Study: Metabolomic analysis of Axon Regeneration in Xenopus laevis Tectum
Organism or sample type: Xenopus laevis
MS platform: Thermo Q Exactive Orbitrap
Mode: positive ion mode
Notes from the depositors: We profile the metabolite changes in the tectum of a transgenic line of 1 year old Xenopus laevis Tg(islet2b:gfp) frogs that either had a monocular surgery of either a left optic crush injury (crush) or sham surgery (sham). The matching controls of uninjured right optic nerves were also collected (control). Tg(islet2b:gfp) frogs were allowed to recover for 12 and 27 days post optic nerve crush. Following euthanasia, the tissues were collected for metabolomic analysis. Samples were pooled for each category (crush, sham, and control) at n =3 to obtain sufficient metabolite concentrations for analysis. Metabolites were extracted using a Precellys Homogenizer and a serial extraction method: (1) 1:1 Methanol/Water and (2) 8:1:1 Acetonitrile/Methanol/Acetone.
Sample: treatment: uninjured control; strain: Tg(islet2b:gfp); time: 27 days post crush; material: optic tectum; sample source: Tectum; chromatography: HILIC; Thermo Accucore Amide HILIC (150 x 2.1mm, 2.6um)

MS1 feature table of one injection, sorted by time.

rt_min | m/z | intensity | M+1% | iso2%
14.53 | 576.4087 | 1.4e6 | 24 | -
14.53 | 318.2911 | 1.4e6 | - | -
14.53 | 215.1247 | 1.4e6 | - | -
14.53 | 620.4348 | 1.4e6 | 35 | -
14.53 | 532.3826 | 1.3e6 | 30 | -
14.53 | 553.3118 | 1.3e6 | 31 | -
14.53 | 597.3378 | 1.3e6 | 32 | -
14.53 | 158.1535 | 1.3e6 | - | -
14.53 | 182.1898 | 1.3e6 | - | -
14.53 | 365.1559 | 1.3e6 | - | -
14.53 | 331.2079 | 1.2e6 | - | -
14.53 | 337.1452 | 1.2e6 | - | -
14.53 | 118.0862 | 1.2e6 | - | -
14.53 | 100.1123 | 1.2e6 | - | -
14.53 | 240.1797 | 1.2e6 | - | -
14.53 | 119.1178 | 1.2e6 | - | -
14.53 | 255.1558 | 1.2e6 | - | -
14.53 | 302.2832 | 1.1e6 | - | -
14.53 | 254.2833 | 1.1e6 | - | -
14.53 | 172.1690 | 1.1e6 | - | -
14.53 | 114.1277 | 1.1e6 | - | -
14.53 | 664.4608 | 1.1e6 | 40 | -
14.53 | 330.3143 | 1.1e6 | - | -
14.53 | 296.2422 | 1.0e6 | - | -
14.53 | 488.3564 | 1.0e6 | 25 | -
14.53 | 97.0763 | 9.9e5 | - | -
14.53 | 308.2420 | 9.8e5 | - | -
14.53 | 685.3903 | 9.7e5 | - | -
14.53 | 409.1821 | 9.6e5 | - | -
14.53 | 200.2003 | 9.5e5 | - | -
14.53 | 509.2860 | 9.2e5 | - | -
14.53 | 321.1299 | 9.1e5 | - | -
14.53 | 708.4868 | 8.9e5 | - | -
14.53 | 389.1763 | 8.7e5 | - | -
14.53 | 233.0779 | 8.7e5 | - | -
14.53 | 371.0909 | 8.7e5 | - | -
14.53 | 349.1820 | 8.6e5 | - | -
14.53 | 228.2679 | 8.6e5 | - | -
14.53 | 344.2267 | 8.4e5 | - | -
14.53 | 186.1847 | 8.4e5 | - | -
14.53 | 336.2732 | 8.4e5 | - | -
14.53 | 391.1919 | 8.4e5 | - | -
14.53 | 144.1379 | 8.1e5 | - | -
14.53 | 537.3379 | 7.9e5 | - | -
14.53 | 242.2470 | 7.9e5 | - | -
14.53 | 212.1485 | 7.8e5 | - | -
14.53 | 310.2729 | 7.8e5 | - | -
14.53 | 493.3119 | 7.7e5 | - | -
14.53 | 277.1040 | 7.7e5 | - | -
14.53 | 155.1440 | 7.7e5 | - | -
14.53 | 214.2158 | 7.7e5 | - | -
14.53 | 348.3249 | 7.6e5 | - | -
14.53 | 272.2938 | 7.6e5 | - | -
14.53 | 294.2782 | 7.5e5 | - | -
14.53 | 388.2526 | 7.1e5 | - | -
14.53 | 122.0963 | 7.0e5 | - | -
14.53 | 326.3771 | 6.8e5 | - | -
14.53 | 453.2082 | 6.8e5 | - | -
14.53 | 228.2315 | 6.7e5 | - | -
14.53 | 251.1845 | 6.6e5 | - | -
14.53 | 127.1228 | 6.6e5 | - | -
14.53 | 342.3354 | 6.4e5 | - | -
14.53 | 81.0451 | 6.3e5 | - | -
14.53 | 87.0920 | 6.3e5 | - | -
14.53 | 222.1693 | 6.2e5 | - | -
14.53 | 226.9507 | 6.2e5 | - | -
14.53 | 250.2005 | 6.1e5 | - | -
14.53 | 497.2342 | 6.1e5 | - | -
14.53 | 320.2937 | 6.0e5 | - | -
14.53 | 183.1618 | 5.9e5 | - | -
14.53 | 393.2081 | 5.8e5 | - | -
14.53 | 160.1328 | 5.7e5 | - | -
14.53 | 432.2789 | 5.7e5 | - | -
14.53 | 141.1018 | 5.7e5 | - | -
14.53 | 195.1221 | 5.3e5 | - | -
14.53 | 268.2109 | 5.3e5 | - | -
14.53 | 142.1586 | 5.2e5 | - | -
14.53 | 374.3403 | 5.2e5 | - | -
14.53 | 123.0790 | 5.2e5 | - | -
14.53 | 150.1273 | 5.1e5 | - | -
14.53 | 116.1433 | 5.1e5 | - | -
14.53 | 387.0857 | 5.0e5 | - | -
14.53 | 752.5135 | 5.0e5 | - | -
14.53 | 270.3146 | 4.9e5 | - | -
14.53 | 316.3199 | 4.9e5 | - | -
14.53 | 108.0808 | 4.8e5 | - | -
14.53 | 128.1431 | 4.8e5 | - | -
14.53 | 449.2857 | 4.8e5 | - | -
14.53 | 136.1117 | 4.7e5 | - | -
14.53 | 233.2005 | 4.6e5 | - | -
14.53 | 444.3305 | 4.6e5 | - | -
14.53 | 328.3198 | 4.5e5 | - | -
14.53 | 117.1022 | 4.5e5 | - | -
14.53 | 625.3900 | 4.4e5 | - | -
14.53 | 156.0417 | 4.4e5 | - | -
14.53 | 202.1795 | 4.3e5 | - | -
14.53 | 425.2858 | 4.3e5 | - | -
14.53 | 169.1695 | 4.3e5 | - | -
14.53 | 342.1005 | 4.1e5 | - | -
14.53 | 479.0942 | 4.1e5 | - | -
14.53 | 120.0807 | 4.0e5 | - | -
14.53 | 129.1384 | 3.9e5 | - | -
14.53 | 196.1438 | 3.9e5 | - | -
14.53 | 289.1401 | 3.8e5 | - | -
14.53 | 178.1222 | 3.7e5 | - | -
14.53 | 495.0890 | 3.6e5 | - | -
14.53 | 242.2833 | 3.5e5 | - | -
14.53 | 115.1229 | 3.5e5 | - | -
14.53 | 205.1904 | 3.5e5 | - | -
14.53 | 181.1330 | 3.4e5 | - | -
14.53 | 130.1224 | 3.4e5 | - | -
14.53 | 472.3617 | 3.4e5 | - | -
14.53 | 169.1330 | 3.3e5 | - | -
14.53 | 773.4425 | 3.3e5 | - | -
14.53 | 155.1538 | 3.2e5 | - | -
14.53 | 344.2935 | 3.0e5 | - | -
14.53 | 631.2986 | 3.0e5 | - | -
14.53 | 403.1920 | 3.0e5 | - | -
14.53 | 165.1382 | 2.9e5 | - | -
14.53 | 375.1607 | 2.9e5 | - | -
14.53 | 173.0780 | 2.8e5 | - | -
14.53 | 242.9248 | 2.7e5 | - | -
14.53 | 193.1807 | 2.7e5 | - | -
14.53 | 350.1655 | 2.7e5 | - | -
14.53 | 216.1952 | 2.7e5 | - | -
14.53 | 511.0839 | 2.6e5 | - | -
14.53 | 214.1795 | 2.6e5 | - | -
14.53 | 126.1276 | 2.6e5 | - | -
14.53 | 329.1713 | 2.5e5 | - | -
14.53 | 520.3309 | 2.5e5 | - | -
14.53 | 228.1951 | 2.5e5 | - | -
14.53 | 114.1043 | 2.4e5 | - | -
14.53 | 585.2864 | 2.4e5 | - | -
14.53 | 356.3147 | 2.3e5 | - | -
14.53 | 428.3356 | 2.3e5 | - | -
14.53 | 157.1696 | 2.2e5 | - | -
14.53 | 140.0678 | 2.0e5 | - | -
14.53 | 278.2316 | 2.0e5 | - | -
14.53 | 326.2525 | 2.0e5 | - | -
14.53 | 123.0915 | 2.0e5 | - | -
14.53 | 162.1273 | 2.0e5 | - | -
14.53 | 109.0761 | 1.9e5 | - | -
14.53 | 124.0754 | 1.9e5 | - | -
14.53 | 271.1507 | 1.9e5 | - | -
14.53 | 713.4415 | 1.9e5 | - | -
14.53 | 156.1379 | 1.7e5 | - | -
14.53 | 244.2263 | 1.6e5 | - | -
14.53 | 114.0662 | 1.6e5 | - | -
14.53 | 278.0663 | 1.4e5 | - | -
14.53 | 129.1020 | 1.4e5 | - | -
14.53 | 341.2650 | 1.4e5 | - | -
14.53 | 259.1144 | 1.3e5 | - | -
14.53 | 106.0652 | 1.3e5 | - | -
14.53 | 210.1330 | 1.3e5 | - | -
14.53 | 317.0481 | 1.3e5 | - | -
14.63 | 153.1382 | 3.0e5 | - | -
14.63 | 121.0162 | 1.7e5 | - | -
14.70 | 203.1749 | 1.4e6 | 14 | -
14.70 | 360.3613 | 1.4e6 | 32 | -
14.70 | 153.1382 | 1.3e6 | 10 | 29
14.70 | 130.1588 | 1.2e6 | 10 | -
14.70 | 139.1226 | 1.2e6 | 6 | -
14.70 | 89.1158 | 1.2e6 | - | -
14.70 | 312.2887 | 1.2e6 | 26 | -
14.70 | 305.1561 | 1.1e6 | 13 | -
14.70 | 313.1975 | 1.1e6 | 16 | -
14.70 | 261.1301 | 1.0e6 | 11 | -
14.70 | 116.1070 | 1.0e6 | - | -
14.70 | 337.1453 | 9.6e5 | 29 | -
14.70 | 346.3094 | 9.1e5 | 17 | -
14.70 | 123.0790 | 8.8e5 | - | -
14.70 | 277.1132 | 8.6e5 | 23 | -
14.70 | 270.2783 | 8.0e5 | 15 | -
14.70 | 255.1559 | 7.9e5 | 14 | -
14.70 | 101.1076 | 7.8e5 | - | -
14.70 | 597.3382 | 7.6e5 | 38 | -
14.70 | 119.1178 | 7.5e5 | - | -
14.70 | 81.0452 | 7.5e5 | - | -
14.70 | 114.1277 | 7.4e5 | - | -
14.70 | 553.3120 | 7.3e5 | 36 | -
14.70 | 641.3642 | 7.2e5 | 29 | -
14.70 | 196.2055 | 6.6e5 | - | -
14.70 | 318.2782 | 6.5e5 | 19 | 25
14.70 | 331.2080 | 6.5e5 | 11 | -
14.70 | 94.0654 | 6.4e5 | - | -
14.70 | 314.3043 | 6.4e5 | 12 | -
14.70 | 144.9818 | 6.4e5 | - | -
14.70 | 215.1248 | 6.3e5 | 10 | -
14.70 | 493.3120 | 6.2e5 | 23 | -
14.70 | 158.1536 | 6.2e5 | - | -
14.70 | 280.2990 | 6.2e5 | 28 | -
14.70 | 532.3828 | 6.2e5 | 39 | -
14.70 | 318.2912 | 6.1e5 | 17 | 44
14.70 | 365.1560 | 6.0e5 | 17 | -
14.70 | 108.0809 | 6.0e5 | - | -
14.70 | 141.1383 | 5.6e5 | - | -
14.70 | 685.3906 | 5.5e5 | 36 | -
14.70 | 118.0862 | 5.4e5 | - | -
14.70 | 576.4087 | 5.3e5 | 31 | -
14.70 | 74.0718 | 5.3e5 | - | -
